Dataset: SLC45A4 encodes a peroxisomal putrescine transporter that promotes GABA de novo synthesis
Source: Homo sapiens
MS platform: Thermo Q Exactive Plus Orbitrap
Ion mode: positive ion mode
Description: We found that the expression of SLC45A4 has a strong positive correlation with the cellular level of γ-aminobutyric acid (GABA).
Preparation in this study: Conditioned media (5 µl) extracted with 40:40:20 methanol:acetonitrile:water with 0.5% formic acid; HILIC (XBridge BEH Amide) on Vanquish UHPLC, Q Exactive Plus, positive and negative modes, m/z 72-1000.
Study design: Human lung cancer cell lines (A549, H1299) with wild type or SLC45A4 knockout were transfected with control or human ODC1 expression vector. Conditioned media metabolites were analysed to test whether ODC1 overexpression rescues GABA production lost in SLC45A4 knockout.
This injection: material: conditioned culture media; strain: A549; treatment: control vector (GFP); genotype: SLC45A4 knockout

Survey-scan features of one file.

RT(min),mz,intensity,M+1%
2.20,206.027,4.2e4,-
2.21,146.019,3.7e4,-
2.22,563.347,4.5e4,-
2.24,474.291,9.4e4,36
2.24,673.412,4.8e4,-
2.24,651.399,4.8e4,-
2.24,127.123,4.4e4,-
2.24,201.996,3.8e4,-
2.24,341.252,3.8e4,-
2.24,540.331,1.7e5,58
2.25,716.435,6.7e4,-
2.25,159.970,5.6e4,-
2.25,650.396,1.8e5,-
2.25,562.845,1.2e5,-
2.25,496.304,1.1e5,48
2.25,518.819,7.9e4,-
2.25,180.978,6.8e4,-
2.25,158.013,6.3e4,-
2.26,694.924,7.2e4,-
2.26,607.373,5.9e4,-
2.27,518.317,1.8e5,-
2.27,584.858,1.6e5,-
2.27,716.937,6.3e4,-
2.27,452.278,4.2e4,-
2.27,139.018,4.2e4,-
2.27,338.108,3.7e4,-
2.28,562.343,1.9e5,-
2.28,672.409,1.6e5,60
2.28,606.871,1.3e5,-
2.28,650.897,1.2e5,-
2.28,694.422,1.1e5,-
2.28,738.448,5.0e4,-
2.28,488.395,4.0e4,-
2.29,239.978,6.3e4,-
2.29,200.237,3.9e4,-
2.30,738.950,4.5e4,-
2.31,167.093,1.6e5,-
2.33,134.060,5.5e4,-
2.34,162.907,9.2e4,-
2.37,181.015,6.7e4,-
2.37,227.991,6.1e4,-
2.37,203.934,4.1e4,-
2.38,598.915,1.5e5,-
2.38,550.915,1.1e5,-
2.38,176.997,9.9e4,-
2.38,478.860,7.8e4,-
2.38,567.942,7.6e4,-
2.38,573.911,7.5e4,-
2.38,577.872,7.2e4,-
2.38,495.868,7.1e4,-
2.38,512.895,6.4e4,-
2.38,617.887,4.8e4,-
2.38,402.233,3.8e4,-
2.38,291.253,3.8e4,-
2.39,615.941,1.6e5,-
2.39,555.890,1.1e5,-
2.39,540.890,1.1e5,-
2.39,593.938,6.1e4,-
2.39,556.886,5.4e4,-
2.39,613.943,4.4e4,-
2.40,89.116,3.9e4,-
2.41,256.014,1.0e5,-
2.43,197.968,4.5e4,-
2.44,75.100,4.3e4,-
2.44,178.986,3.9e4,-
2.49,167.082,9.9e4,-
2.53,101.108,4.9e4,-
2.53,595.912,4.4e4,-
2.57,253.128,3.8e4,-
2.58,202.144,3.7e4,-
2.62,202.001,7.3e4,-
2.62,366.139,4.0e4,-
2.62,354.264,3.9e4,-
2.64,140.068,4.7e4,-
2.67,369.311,4.8e4,-
2.71,133.983,1.1e5,-
2.71,121.065,4.1e4,-
2.71,204.102,5.4e4,-
2.72,268.104,4.9e4,-
2.74,595.913,8.2e4,-
2.74,556.886,6.1e4,-
2.74,685.848,4.8e4,-
2.74,218.034,4.3e4,-
2.74,657.944,4.0e4,-
2.75,555.890,1.4e5,-
2.75,550.915,1.1e5,-
2.75,567.942,9.3e4,-
2.75,478.860,8.7e4,-
2.75,240.028,8.0e4,-
2.75,512.895,7.4e4,-
2.75,577.872,7.4e4,-
2.75,574.913,6.2e4,-
2.75,600.923,3.8e4,-
2.75,612.941,1.3e5,41
2.75,540.890,1.3e5,-
2.75,256.014,1.1e5,-
2.75,573.911,9.7e4,-
2.75,593.937,8.7e4,-
2.75,668.822,8.4e4,-
2.75,495.868,6.8e4,-
2.75,617.887,5.7e4,-
2.75,533.887,4.5e4,-
2.75,564.889,3.9e4,-
2.75,115.062,3.8e4,-
2.77,586.963,5.7e4,-
2.77,596.913,4.3e4,-
2.79,82.053,5.6e4,-
2.81,128.954,4.9e4,-
2.83,528.180,6.2e4,-
2.83,545.207,4.0e4,-
2.87,210.041,3.9e4,-
2.91,89.054,6.0e4,-
2.91,270.279,4.3e4,-
2.93,121.040,1.1e5,-
2.94,146.019,3.7e4,-
2.96,199.073,3.9e4,-
2.97,596.937,4.0e4,-
2.97,127.073,3.9e4,-
3.00,474.291,3.9e4,-
3.01,301.056,4.4e4,-
3.02,246.170,9.4e4,-
3.02,555.890,7.5e4,-
3.03,233.005,3.7e4,-
3.03,282.118,3.9e4,-
3.07,200.237,4.3e4,-
3.07,338.108,3.9e4,-
3.09,173.916,4.1e4,-
3.09,197.961,3.9e4,-
3.10,214.943,7.3e4,-
3.10,216.940,4.5e4,-
3.10,187.058,5.6e4,-
3.10,243.064,4.6e4,-
3.10,220.118,4.3e4,-
3.10,153.091,3.8e4,-
3.10,156.102,3.7e4,-
3.11,716.025,7.0e4,-
3.11,211.984,4.1e4,-
3.11,403.101,3.9e4,-
3.12,344.207,4.8e4,-
3.12,179.056,4.2e4,-
3.12,714.027,4.0e4,-
3.12,126.066,4.0e4,-
3.12,198.011,1.4e5,-
3.12,198.062,5.9e4,-
3.12,115.062,4.3e4,-
3.13,249.073,1.5e5,-
3.13,182.067,9.3e4,-
3.13,232.066,5.7e4,-
3.13,184.035,4.5e4,-
3.13,722.016,4.0e4,-
3.13,194.010,3.8e4,-
3.13,144.040,2.0e5,-
3.13,156.984,1.3e5,-
3.13,215.983,8.0e4,-
3.13,555.890,5.6e4,-
3.13,168.961,4.2e4,-
3.14,113.054,5.2e4,-
3.14,158.981,4.0e4,-
3.14,323.197,3.7e4,-
3.15,158.067,4.2e4,-
3.16,305.157,4.5e4,-
3.20,499.057,4.5e4,-
3.20,391.054,4.1e4,-
3.21,448.051,5.1e4,-
3.22,707.076,8.6e4,-
3.22,553.059,6.9e4,-
3.22,393.050,4.1e4,-
3.22,446.054,8.1e4,-
3.22,444.057,7.2e4,-
3.22,552.060,6.9e4,-
3.24,252.171,4.4e4,-
3.25,721.055,5.3e4,-
3.26,554.057,5.3e4,-
3.28,336.053,7.3e4,-
3.28,710.070,4.5e4,-
3.28,179.041,4.4e4,-
3.28,177.044,4.1e4,-
3.29,340.047,1.1e5,-
3.29,253.128,4.1e4,-
3.29,719.058,1.5e5,-
3.29,338.050,1.5e5,-
3.29,714.064,9.9e4,-
3.29,342.044,5.0e4,-
3.30,551.062,4.5e4,-
3.34,211.083,5.0e4,-
3.37,217.979,4.5e4,-
3.38,141.041,1.6e5,-
3.38,174.957,5.4e4,-
3.38,251.041,4.4e4,-
3.39,720.019,7.3e4,-
3.39,309.217,4.6e4,-
3.39,222.113,4.0e4,-
3.40,250.057,9.3e4,-
3.40,232.047,7.3e4,-
3.40,241.094,6.3e4,-
3.40,214.036,4.7e4,-
3.40,118.061,4.5e4,-
3.40,714.028,4.1e4,-
3.41,222.062,5.0e4,-
3.41,116.046,8.5e4,-
